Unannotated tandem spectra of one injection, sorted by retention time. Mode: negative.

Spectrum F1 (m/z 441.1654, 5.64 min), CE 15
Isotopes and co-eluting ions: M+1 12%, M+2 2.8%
moderate, 5 to 25%: 150.0661, 219.1416
major, over 25%: 441.1632, 220.1434, 219.1364, 263.1253, 264.1327, 113.0233, 149.0609, 218.1326

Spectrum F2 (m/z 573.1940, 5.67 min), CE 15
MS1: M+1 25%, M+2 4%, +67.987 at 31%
minor, up to 5%: 397.1482, 500.8066, 505.1202, 413.9615, 281.1343, 255.1346
moderate, 5 to 25%: 506.2092, 507.2074, 505.2344
major, over 25%: 505.2067

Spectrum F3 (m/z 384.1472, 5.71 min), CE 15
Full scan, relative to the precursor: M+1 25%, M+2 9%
minor, up to 5%: 124.0071, 106.9816, 222.0635, 213.0989, 225.8717, 261.1356, 243.8785
moderate, 5 to 25%: 221.0669
major, over 25%: 384.1478, 220.0646

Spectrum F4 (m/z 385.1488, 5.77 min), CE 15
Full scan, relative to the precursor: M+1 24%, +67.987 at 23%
major, over 25%: 211.1314, 342.1920, 113.0232, 209.1137, 106.0531, 150.0283, 181.1249, 271.0050, 125.8683, 243.8798

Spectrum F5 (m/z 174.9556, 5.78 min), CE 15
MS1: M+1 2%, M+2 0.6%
major, over 25%: 86.9770, 157.9939, 149.0653, 158.8956

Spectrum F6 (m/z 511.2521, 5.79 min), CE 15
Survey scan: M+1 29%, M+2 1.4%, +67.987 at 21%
major, over 25%: 174.9552, 344.0693, 257.0820, 335.2213, 336.1827, 233.1353, 445.2118, 153.0891, 511.2503, 307.0452

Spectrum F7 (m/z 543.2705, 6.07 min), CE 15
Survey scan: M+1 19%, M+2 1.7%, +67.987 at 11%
moderate, 5 to 25%: 163.0751, 299.1263, 407.1901, 233.1554, 479.2265, 276.1335, 113.0236, 413.1944
major, over 25%: 475.1569, 476.1614

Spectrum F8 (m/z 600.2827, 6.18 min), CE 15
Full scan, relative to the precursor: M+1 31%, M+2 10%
minor, up to 5%: 303.9195, 399.9470, 490.9763, 574.3860, 482.4801, 327.0748, 347.1230, 541.2621
moderate, 5 to 25%: 96.9598
major, over 25%: 600.2831

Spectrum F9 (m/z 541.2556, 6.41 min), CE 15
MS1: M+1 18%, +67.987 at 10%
moderate, 5 to 25%: 365.2341, 235.0962, 497.2740, 334.2129, 107.9033, 175.0268, 405.1693, 497.2367, 193.0365
major, over 25%: 541.2604

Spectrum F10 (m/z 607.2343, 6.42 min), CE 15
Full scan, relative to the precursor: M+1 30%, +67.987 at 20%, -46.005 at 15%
major, over 25%: 561.2264, 335.2207, 333.2094, 372.0355, 481.2463, 522.2443, 517.2412, 287.1431, 341.0993, 525.1169

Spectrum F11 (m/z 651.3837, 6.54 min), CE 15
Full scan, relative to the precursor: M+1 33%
moderate, 5 to 25%: 325.1277, 407.2777, 130.9715, 451.1544, 630.4534, 89.0247, 382.6941, 476.2233, 113.9409
major, over 25%: 651.3832

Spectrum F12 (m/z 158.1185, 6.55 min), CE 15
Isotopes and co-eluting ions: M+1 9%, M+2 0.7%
major, over 25%: 146.0390

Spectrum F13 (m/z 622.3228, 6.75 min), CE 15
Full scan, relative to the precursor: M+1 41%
major, over 25%: 446.2938, 528.2663, 113.0250, 448.3081, 525.2664, 444.2474, 261.1464, 622.3227, 448.2940, 369.0696

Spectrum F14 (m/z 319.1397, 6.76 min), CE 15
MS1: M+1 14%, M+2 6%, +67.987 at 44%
major, over 25%: 146.9572, 126.0486, 196.0869, 233.0458, 259.1309, 260.1671, 238.0870, 275.2021, 227.8849, 215.1061

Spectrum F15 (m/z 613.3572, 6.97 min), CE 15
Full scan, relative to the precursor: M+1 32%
moderate, 5 to 25%: 567.3193, 410.9949, 529.9208, 189.9726, 190.2076, 478.2645, 190.9561, 565.3107, 141.1309
major, over 25%: 613.3551

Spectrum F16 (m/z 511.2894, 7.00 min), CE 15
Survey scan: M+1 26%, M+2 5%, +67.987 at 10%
minor, up to 5%: 113.0243, 493.2811, 337.2361, 85.0294, 465.2473, 446.2953, 319.2282, 494.2808, 334.1702
major, over 25%: 511.2901

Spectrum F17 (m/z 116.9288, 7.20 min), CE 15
major, over 25%: 99.9255, 62.4326, 116.9287, 113.8359, 72.2173

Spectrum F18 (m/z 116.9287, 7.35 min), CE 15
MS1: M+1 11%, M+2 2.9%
moderate, 5 to 25%: 100.9266
major, over 25%: 99.9260, 116.9294

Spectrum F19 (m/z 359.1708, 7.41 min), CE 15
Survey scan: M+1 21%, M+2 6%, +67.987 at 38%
moderate, 5 to 25%: 188.1212, 251.8410
major, over 25%: 183.1393, 131.1465, 170.0724, 139.9135, 85.0259, 197.1546, 228.0802, 317.2382

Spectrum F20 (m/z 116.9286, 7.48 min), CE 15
moderate, 5 to 25%: 101.9248, 100.0181
major, over 25%: 99.9261, 116.9299

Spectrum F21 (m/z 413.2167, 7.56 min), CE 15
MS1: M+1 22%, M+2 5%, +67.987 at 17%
major, over 25%: 348.1925, 246.0174, 281.2497, 367.2078, 226.1513, 329.2601, 113.0233, 201.1622, 413.2112, 328.7774

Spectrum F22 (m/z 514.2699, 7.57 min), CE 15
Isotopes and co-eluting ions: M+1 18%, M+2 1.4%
minor, up to 5%: 388.3256, 96.9592, 323.9078, 445.2787
moderate, 5 to 25%: 389.3241, 74.0244
major, over 25%: 433.3149, 514.2678, 432.3116, 434.3178

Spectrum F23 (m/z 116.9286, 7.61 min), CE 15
moderate, 5 to 25%: 75.8754
major, over 25%: 99.9268, 116.9307, 116.9271, 100.9267, 101.9243, 103.0860

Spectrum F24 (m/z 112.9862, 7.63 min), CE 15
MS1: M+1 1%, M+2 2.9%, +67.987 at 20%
major, over 25%: 99.9255, 62.6192, 97.9330

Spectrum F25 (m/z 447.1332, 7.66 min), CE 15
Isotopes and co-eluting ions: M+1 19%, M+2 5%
minor, up to 5%: 174.9590, 431.1004, 289.7801, 398.4439, 113.0240, 299.0577, 303.1896, 381.2269
moderate, 5 to 25%: 149.0017
major, over 25%: 447.1338

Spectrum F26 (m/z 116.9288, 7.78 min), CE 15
moderate, 5 to 25%: 100.9282, 100.9246
major, over 25%: 99.9266, 116.9278

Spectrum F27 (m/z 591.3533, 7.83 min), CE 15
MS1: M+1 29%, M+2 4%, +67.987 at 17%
major, over 25%: 591.3481, 224.0561, 274.7884, 378.1991, 387.8381, 591.3621, 202.0265, 282.0375, 573.8286, 318.8687

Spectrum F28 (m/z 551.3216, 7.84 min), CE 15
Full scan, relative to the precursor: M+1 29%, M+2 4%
major, over 25%: 551.3204, 79.9572, 368.0331, 112.9861, 372.1042, 507.3345, 176.9310, 400.7551, 387.1738, 352.8309

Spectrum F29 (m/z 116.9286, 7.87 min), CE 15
moderate, 5 to 25%: 100.9249, 103.8397, 101.2981
major, over 25%: 99.9264, 116.9286

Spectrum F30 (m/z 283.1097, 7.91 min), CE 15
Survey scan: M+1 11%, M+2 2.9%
moderate, 5 to 25%: 267.0844, 252.0504, 253.0582, 99.9263, 174.8622, 210.9545
major, over 25%: 283.1086, 267.0775, 268.0863, 251.0476

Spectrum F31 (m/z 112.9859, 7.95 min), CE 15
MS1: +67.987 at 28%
moderate, 5 to 25%: 59.9880, 100.0214
major, over 25%: 99.9258, 97.9270

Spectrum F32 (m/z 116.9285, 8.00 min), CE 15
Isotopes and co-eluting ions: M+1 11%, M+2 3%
moderate, 5 to 25%: 100.1420, 57.1174, 92.8581
major, over 25%: 99.9268, 116.9290

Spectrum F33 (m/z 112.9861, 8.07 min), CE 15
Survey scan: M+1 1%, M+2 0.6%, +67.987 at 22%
moderate, 5 to 25%: 74.0664, 68.0670, 99.1283, 100.0070, 100.1371
major, over 25%: 99.9248

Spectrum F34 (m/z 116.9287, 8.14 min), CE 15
major, over 25%: 99.9258, 116.9286, 56.5077, 100.9271, 62.2330

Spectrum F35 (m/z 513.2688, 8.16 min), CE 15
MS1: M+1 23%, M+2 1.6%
moderate, 5 to 25%: 263.8470, 262.8962, 176.9289, 362.8004, 288.6904, 429.2245, 448.2334, 190.8925
major, over 25%: 447.2396, 447.2303

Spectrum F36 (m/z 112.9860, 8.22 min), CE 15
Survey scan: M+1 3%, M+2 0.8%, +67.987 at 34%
moderate, 5 to 25%: 99.9295
major, over 25%: 99.9252

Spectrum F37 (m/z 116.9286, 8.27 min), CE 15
moderate, 5 to 25%: 59.0295, 100.9244, 60.9950, 100.0525
major, over 25%: 99.9250, 116.9274, 51.9512

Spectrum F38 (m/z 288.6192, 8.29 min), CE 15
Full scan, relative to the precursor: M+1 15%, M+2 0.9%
moderate, 5 to 25%: 106.9820, 138.9093, 157.8973, 226.8786
major, over 25%: 96.9593, 212.8403, 242.1798, 131.0416

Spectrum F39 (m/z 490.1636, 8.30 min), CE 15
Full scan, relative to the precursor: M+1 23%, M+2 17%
moderate, 5 to 25%: 267.0793, 376.9228, 256.9747, 174.8956, 100.9336
major, over 25%: 283.1075, 447.2426, 224.8877, 284.1122, 351.0057

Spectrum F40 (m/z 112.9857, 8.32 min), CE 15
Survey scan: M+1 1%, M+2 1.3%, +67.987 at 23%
moderate, 5 to 25%: 69.7235, 78.8213, 61.1956, 106.2950, 93.4577, 78.1136
major, over 25%: 99.9265, 64.8379, 69.1247, 87.9629

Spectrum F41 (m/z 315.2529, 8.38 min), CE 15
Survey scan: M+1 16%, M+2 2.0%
major, over 25%: 271.2271, 313.2388, 227.0733, 250.8405, 209.8732, 112.9870, 165.9791, 301.1721, 159.8949, 183.1333

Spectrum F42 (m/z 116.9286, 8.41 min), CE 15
moderate, 5 to 25%: 100.0652, 116.9264
major, over 25%: 99.9261, 116.9302, 100.9258

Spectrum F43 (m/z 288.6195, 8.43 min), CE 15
major, over 25%: 198.8712, 159.0798, 218.1648, 226.8361, 145.8165, 152.0911, 113.9268, 106.9820, 96.9595

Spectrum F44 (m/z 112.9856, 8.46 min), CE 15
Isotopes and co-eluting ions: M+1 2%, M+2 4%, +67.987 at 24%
moderate, 5 to 25%: 59.9924, 92.9574, 59.0858
major, over 25%: 99.9262

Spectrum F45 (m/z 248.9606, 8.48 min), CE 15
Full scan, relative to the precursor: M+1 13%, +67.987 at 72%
major, over 25%: 183.1408, 104.9476, 155.0033, 150.9126, 158.9750, 157.8985

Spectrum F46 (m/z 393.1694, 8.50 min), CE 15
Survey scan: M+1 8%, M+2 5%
moderate, 5 to 25%: 183.0156, 188.8577, 328.1952, 326.1822, 308.7906, 329.1732
major, over 25%: 325.1840, 183.0113, 326.1876, 328.1807

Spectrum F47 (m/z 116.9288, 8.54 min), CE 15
moderate, 5 to 25%: 116.9286, 100.0121, 100.9257, 108.0403
major, over 25%: 99.9265, 110.9122

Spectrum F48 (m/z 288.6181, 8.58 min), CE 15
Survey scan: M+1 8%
major, over 25%: 96.9582, 100.9310, 151.9060, 182.9464, 136.9197

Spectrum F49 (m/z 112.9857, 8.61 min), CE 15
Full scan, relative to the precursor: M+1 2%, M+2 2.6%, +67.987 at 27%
major, over 25%: 99.9262

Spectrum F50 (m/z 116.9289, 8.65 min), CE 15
moderate, 5 to 25%: 100.9353, 101.9248, 107.8589, 80.1123, 100.9270
major, over 25%: 99.9263, 116.9298, 111.1292, 109.0408

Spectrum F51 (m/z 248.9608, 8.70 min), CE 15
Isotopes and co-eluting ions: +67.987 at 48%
major, over 25%: 185.0033, 116.9306, 234.0074, 116.9265, 99.9264, 179.0821

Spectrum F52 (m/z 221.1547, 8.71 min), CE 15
major, over 25%: 176.8543, 95.9522

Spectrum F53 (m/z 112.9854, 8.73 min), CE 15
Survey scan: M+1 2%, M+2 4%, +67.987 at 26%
moderate, 5 to 25%: 100.0521, 101.0389, 97.9315
major, over 25%: 84.9773, 99.9266, 69.0359

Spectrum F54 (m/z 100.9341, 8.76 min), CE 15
major, over 25%: 100.9319

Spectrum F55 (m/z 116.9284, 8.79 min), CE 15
moderate, 5 to 25%: 84.9292, 56.0555, 101.9269, 80.1037
major, over 25%: 99.9235, 116.9290, 103.8831, 101.0781

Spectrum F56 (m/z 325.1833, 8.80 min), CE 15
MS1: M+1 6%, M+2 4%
minor, up to 5%: 221.8363
moderate, 5 to 25%: 184.0164, 102.9355, 170.0066, 261.2227, 119.0493, 107.0499, 229.8059
major, over 25%: 325.1813, 183.0114

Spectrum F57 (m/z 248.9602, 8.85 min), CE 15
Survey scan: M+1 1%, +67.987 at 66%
major, over 25%: 161.8908, 156.0555, 232.8283, 99.9255, 192.0676

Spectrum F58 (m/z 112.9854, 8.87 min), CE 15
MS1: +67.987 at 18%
moderate, 5 to 25%: 85.0115, 97.9297, 50.0577
major, over 25%: 99.9244, 58.0117, 101.8643, 100.0018

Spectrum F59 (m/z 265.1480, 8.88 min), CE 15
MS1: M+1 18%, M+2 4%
moderate, 5 to 25%: 131.9089, 97.0554, 200.8811, 152.8940, 199.8514, 167.9497
major, over 25%: 265.1452, 96.9607, 159.8966, 182.9967

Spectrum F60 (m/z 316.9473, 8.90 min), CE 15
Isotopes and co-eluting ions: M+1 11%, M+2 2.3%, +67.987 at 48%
major, over 25%: 180.9874, 138.9083, 91.0461, 252.8350, 99.9274, 234.1127

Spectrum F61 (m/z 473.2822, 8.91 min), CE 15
moderate, 5 to 25%: 408.2733, 140.8873, 387.1966, 351.7885, 335.1657, 459.9725, 417.1825
major, over 25%: 473.2830, 457.2430, 458.2502

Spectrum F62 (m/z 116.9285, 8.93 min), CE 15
moderate, 5 to 25%: 112.9880, 114.0153, 100.9278, 53.9920, 98.1020
major, over 25%: 99.9251, 116.9303

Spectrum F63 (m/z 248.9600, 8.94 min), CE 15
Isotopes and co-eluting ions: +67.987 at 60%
moderate, 5 to 25%: 189.0234
major, over 25%: 128.9615, 220.1011, 234.0073, 235.0151, 234.1143, 217.0606, 157.8715

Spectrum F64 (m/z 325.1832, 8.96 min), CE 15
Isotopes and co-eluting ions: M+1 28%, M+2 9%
moderate, 5 to 25%: 186.0698, 121.0394, 238.1329, 180.9933, 121.0275, 167.8589, 102.9329
major, over 25%: 325.1805, 183.0133, 119.0508

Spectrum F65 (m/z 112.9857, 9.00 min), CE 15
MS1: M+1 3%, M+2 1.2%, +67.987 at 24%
moderate, 5 to 25%: 100.0284, 78.9210
major, over 25%: 99.9249, 81.0551, 81.0712

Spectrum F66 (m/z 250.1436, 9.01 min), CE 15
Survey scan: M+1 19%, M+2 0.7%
moderate, 5 to 25%: 116.9298, 172.8633, 168.0781
major, over 25%: 250.1426

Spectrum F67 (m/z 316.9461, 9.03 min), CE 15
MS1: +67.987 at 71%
major, over 25%: 99.9267, 216.8360, 274.1821, 206.8942, 116.9779, 136.8953, 206.1522, 272.0893, 275.1195, 301.0878

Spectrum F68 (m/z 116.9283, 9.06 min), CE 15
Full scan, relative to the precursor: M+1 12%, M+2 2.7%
moderate, 5 to 25%: 109.0536, 71.9072, 114.0728, 101.9242, 59.9158, 62.0767, 113.0905
major, over 25%: 99.9265, 116.9285, 100.9269

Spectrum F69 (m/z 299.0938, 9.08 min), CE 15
major, over 25%: 116.9297, 138.9113, 197.0210, 142.9436, 197.8596, 297.2477, 184.0142, 236.8969, 198.0318, 79.9559

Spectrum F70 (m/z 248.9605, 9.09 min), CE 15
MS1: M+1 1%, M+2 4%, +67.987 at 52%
moderate, 5 to 25%: 204.0744
major, over 25%: 205.1605, 205.1562, 206.1634, 95.9713, 100.9329, 116.9236, 141.0455

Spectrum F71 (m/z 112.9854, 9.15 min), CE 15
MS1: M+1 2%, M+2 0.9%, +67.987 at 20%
moderate, 5 to 25%: 78.9106
major, over 25%: 99.9257

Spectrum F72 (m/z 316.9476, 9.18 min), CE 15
moderate, 5 to 25%: 144.9051
major, over 25%: 112.9849, 232.9948, 116.9295, 234.0034, 247.0079, 186.0662, 92.9427, 144.9586, 174.1257

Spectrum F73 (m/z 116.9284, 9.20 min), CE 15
moderate, 5 to 25%: 116.9303, 116.9265, 84.8757, 92.0259, 57.9734, 101.9293
major, over 25%: 99.9262

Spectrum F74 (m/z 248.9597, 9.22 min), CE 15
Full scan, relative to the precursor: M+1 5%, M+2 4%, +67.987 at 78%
major, over 25%: 134.0063, 189.1242, 142.8817, 54.0739, 92.9215, 122.0059, 232.8247

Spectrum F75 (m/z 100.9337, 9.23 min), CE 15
major, over 25%: 99.6898, 99.9266, 100.9318

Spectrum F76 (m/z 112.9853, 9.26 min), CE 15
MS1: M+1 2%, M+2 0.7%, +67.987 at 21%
moderate, 5 to 25%: 71.0631, 88.0899, 58.9925, 100.9010, 107.0954, 100.8836, 51.0319, 97.9810, 54.9706
major, over 25%: 99.9249

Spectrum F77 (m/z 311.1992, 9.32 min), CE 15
moderate, 5 to 25%: 100.9333, 207.1717, 206.1631
major, over 25%: 205.1584, 311.1959, 116.9293, 183.0121, 292.0788, 233.0430, 311.2036

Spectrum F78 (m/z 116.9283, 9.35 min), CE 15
moderate, 5 to 25%: 100.9265, 101.9249
major, over 25%: 99.9258, 116.9293, 101.9326

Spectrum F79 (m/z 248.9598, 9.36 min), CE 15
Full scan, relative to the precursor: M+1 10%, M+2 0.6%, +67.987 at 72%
major, over 25%: 187.0227, 208.8684, 206.0004, 99.9275, 168.8557, 232.8308

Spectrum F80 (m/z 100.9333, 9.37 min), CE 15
major, over 25%: 59.4829, 84.9318

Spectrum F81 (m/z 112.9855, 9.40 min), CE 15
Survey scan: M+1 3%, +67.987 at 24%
moderate, 5 to 25%: 67.9550, 69.0534, 65.9403, 99.1073, 76.0157, 65.0625
major, over 25%: 99.9265, 74.9608

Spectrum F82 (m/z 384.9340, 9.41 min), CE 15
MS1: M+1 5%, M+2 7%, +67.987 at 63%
major, over 25%: 204.9008, 116.9281, 264.9663, 206.8991, 214.0517, 114.9346, 272.7906, 299.8552, 112.9860, 183.0151

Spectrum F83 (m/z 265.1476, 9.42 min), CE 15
moderate, 5 to 25%: 196.8672, 135.0076, 112.9860
major, over 25%: 265.1447, 195.0118, 159.8933, 183.8586, 205.8288, 240.0993, 101.9239

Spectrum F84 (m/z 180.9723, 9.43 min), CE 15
major, over 25%: 92.9195, 151.0048, 161.8851, 140.1321

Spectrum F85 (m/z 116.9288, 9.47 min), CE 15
moderate, 5 to 25%: 57.9500, 84.9321, 89.9939, 93.0164, 97.0009, 100.1186, 52.0674, 101.1157
major, over 25%: 99.9260

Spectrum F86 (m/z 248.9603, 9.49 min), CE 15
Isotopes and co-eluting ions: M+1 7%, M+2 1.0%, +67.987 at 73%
major, over 25%: 151.0303, 218.9740, 187.1420, 214.1234

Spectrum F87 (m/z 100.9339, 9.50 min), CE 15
major, over 25%: 100.9336, 78.5174

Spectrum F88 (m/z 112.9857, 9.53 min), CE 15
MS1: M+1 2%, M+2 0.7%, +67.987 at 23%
moderate, 5 to 25%: 92.0270, 57.9428, 100.1331, 66.9140, 66.0913, 59.9587, 89.9120
major, over 25%: 99.9269, 105.0553

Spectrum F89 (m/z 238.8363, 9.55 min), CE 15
major, over 25%: 116.9222, 165.0750, 238.8330, 153.0067, 103.0172, 132.9053, 169.0658, 210.8809, 222.8582, 220.9010

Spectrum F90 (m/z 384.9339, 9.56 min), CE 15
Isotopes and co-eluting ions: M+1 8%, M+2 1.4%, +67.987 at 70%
major, over 25%: 339.1985, 138.9100, 183.0149, 258.8428, 151.0383, 238.8346, 116.9310, 299.2560, 180.8979, 119.0373

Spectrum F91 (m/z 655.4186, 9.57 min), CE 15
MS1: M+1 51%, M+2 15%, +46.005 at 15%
major, over 25%: 590.6227, 342.8714, 354.9262, 273.8875, 339.1966, 296.8250, 206.9036, 392.7949, 277.1788, 316.9501

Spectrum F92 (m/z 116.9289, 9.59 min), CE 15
moderate, 5 to 25%: 67.0796, 60.0237, 110.9363, 100.0380, 96.9722, 100.1295, 92.8648, 59.9566
major, over 25%: 116.9293, 99.9255

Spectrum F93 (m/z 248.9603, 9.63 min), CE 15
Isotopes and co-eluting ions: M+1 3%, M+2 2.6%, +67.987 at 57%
major, over 25%: 95.0500, 125.0633, 117.9274, 116.9291, 207.9248

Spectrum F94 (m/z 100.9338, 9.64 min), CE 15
major, over 25%: 54.8737

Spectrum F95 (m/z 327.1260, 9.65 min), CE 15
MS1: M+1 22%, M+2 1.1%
moderate, 5 to 25%: 282.1469, 262.0762, 281.2455, 104.9297, 242.2931, 191.8468, 299.2591
major, over 25%: 116.9282, 185.0081, 102.9350

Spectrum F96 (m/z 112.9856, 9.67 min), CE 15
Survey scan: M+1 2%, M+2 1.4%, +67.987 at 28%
moderate, 5 to 25%: 55.0701, 87.0107, 69.9919, 99.0562, 75.0610, 107.8563, 66.9998, 51.9160, 106.1144
major, over 25%: 99.9264

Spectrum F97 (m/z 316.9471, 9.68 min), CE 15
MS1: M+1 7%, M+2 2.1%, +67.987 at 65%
major, over 25%: 112.9870, 136.8928, 219.1339, 225.2250, 236.8619, 177.8950, 116.9260, 276.3021, 268.8272, 159.8916

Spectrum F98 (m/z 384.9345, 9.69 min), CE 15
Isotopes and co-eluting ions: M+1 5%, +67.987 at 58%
moderate, 5 to 25%: 308.7870
major, over 25%: 204.9057, 206.8967, 112.9878, 339.1903, 339.2102, 58.0477, 256.0421, 84.9390, 84.9915

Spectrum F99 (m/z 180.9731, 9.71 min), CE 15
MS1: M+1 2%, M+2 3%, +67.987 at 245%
major, over 25%: 99.9251

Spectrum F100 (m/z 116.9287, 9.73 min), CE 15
minor, up to 5%: 69.1008
moderate, 5 to 25%: 53.0410, 52.9672, 101.9244, 61.0428, 104.8895, 100.9260, 102.8835
major, over 25%: 99.9267, 116.9276

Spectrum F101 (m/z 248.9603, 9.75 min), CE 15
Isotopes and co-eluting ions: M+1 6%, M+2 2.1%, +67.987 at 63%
major, over 25%: 164.0258, 99.9268, 143.0782, 94.0314, 234.1110, 116.9286, 205.1275

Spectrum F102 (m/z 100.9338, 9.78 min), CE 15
moderate, 5 to 25%: 54.5834, 83.5928
major, over 25%: 100.9350

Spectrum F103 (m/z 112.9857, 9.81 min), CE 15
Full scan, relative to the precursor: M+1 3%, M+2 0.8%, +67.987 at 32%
moderate, 5 to 25%: 56.0394, 100.9257, 70.0353, 98.0984
major, over 25%: 99.9255, 54.0734, 84.9989

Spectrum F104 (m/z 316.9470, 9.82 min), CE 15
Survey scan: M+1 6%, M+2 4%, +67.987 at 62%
major, over 25%: 116.9299, 99.9262, 293.0801, 199.8485, 234.0878, 243.8439, 231.8255, 112.9862, 215.8278, 253.1377

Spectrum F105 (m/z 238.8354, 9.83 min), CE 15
moderate, 5 to 25%: 147.9268, 207.9495, 151.9147, 75.9377, 116.9244
major, over 25%: 238.8335, 223.0288, 115.9210, 193.0737, 115.9170

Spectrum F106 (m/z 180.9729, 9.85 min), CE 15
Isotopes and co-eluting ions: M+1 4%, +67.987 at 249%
major, over 25%: 151.9999, 97.0034, 140.0472, 131.0492, 116.9285, 99.9262

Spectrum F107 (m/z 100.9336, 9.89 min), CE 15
moderate, 5 to 25%: 100.9331
major, over 25%: 99.9272

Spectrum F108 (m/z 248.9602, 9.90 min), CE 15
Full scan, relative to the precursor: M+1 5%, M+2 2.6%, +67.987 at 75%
major, over 25%: 183.1223, 112.9862, 99.9250, 232.8287, 116.9288, 159.8920, 114.0979, 165.9732

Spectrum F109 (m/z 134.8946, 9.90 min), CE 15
major, over 25%: 99.9250, 134.8919

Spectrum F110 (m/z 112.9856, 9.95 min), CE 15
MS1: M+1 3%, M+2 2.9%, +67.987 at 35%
moderate, 5 to 25%: 101.0188, 101.0364, 80.9745, 95.8912, 97.9316, 68.0769, 83.9301
major, over 25%: 99.9260, 65.0060, 58.8930

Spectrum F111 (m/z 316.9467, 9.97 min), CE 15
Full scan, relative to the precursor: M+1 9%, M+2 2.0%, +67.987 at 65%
major, over 25%: 112.9864, 273.0665, 199.8515, 109.9350, 116.9290, 139.0168, 292.1567, 99.9267, 123.0035, 259.9702

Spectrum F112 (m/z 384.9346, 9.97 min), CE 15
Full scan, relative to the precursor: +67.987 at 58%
moderate, 5 to 25%: 268.8277, 339.1945, 183.0078, 92.9216, 94.9174, 116.9286
major, over 25%: 112.9854, 183.0137, 313.0814, 341.1075

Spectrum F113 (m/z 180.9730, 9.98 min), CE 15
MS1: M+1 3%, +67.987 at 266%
major, over 25%: 116.9286

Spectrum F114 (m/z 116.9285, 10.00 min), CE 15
moderate, 5 to 25%: 92.9799, 102.1116, 89.0846, 100.9262, 100.1331, 114.9032
major, over 25%: 99.9276, 54.0147, 99.9237, 109.9396

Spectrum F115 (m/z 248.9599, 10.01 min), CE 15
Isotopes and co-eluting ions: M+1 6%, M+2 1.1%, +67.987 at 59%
major, over 25%: 223.0416, 50.7421, 159.8966, 227.2278

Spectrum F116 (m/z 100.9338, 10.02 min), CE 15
major, over 25%: 100.9360, 83.9306

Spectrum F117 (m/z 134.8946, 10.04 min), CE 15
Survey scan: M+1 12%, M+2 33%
major, over 25%: 134.8921, 110.9355, 99.9236

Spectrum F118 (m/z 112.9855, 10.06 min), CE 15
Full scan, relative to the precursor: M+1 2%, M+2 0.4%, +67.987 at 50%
moderate, 5 to 25%: 103.1016, 69.0670, 96.0433, 92.0344, 55.0312
major, over 25%: 99.9279

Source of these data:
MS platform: Waters SYNAPT G2-S
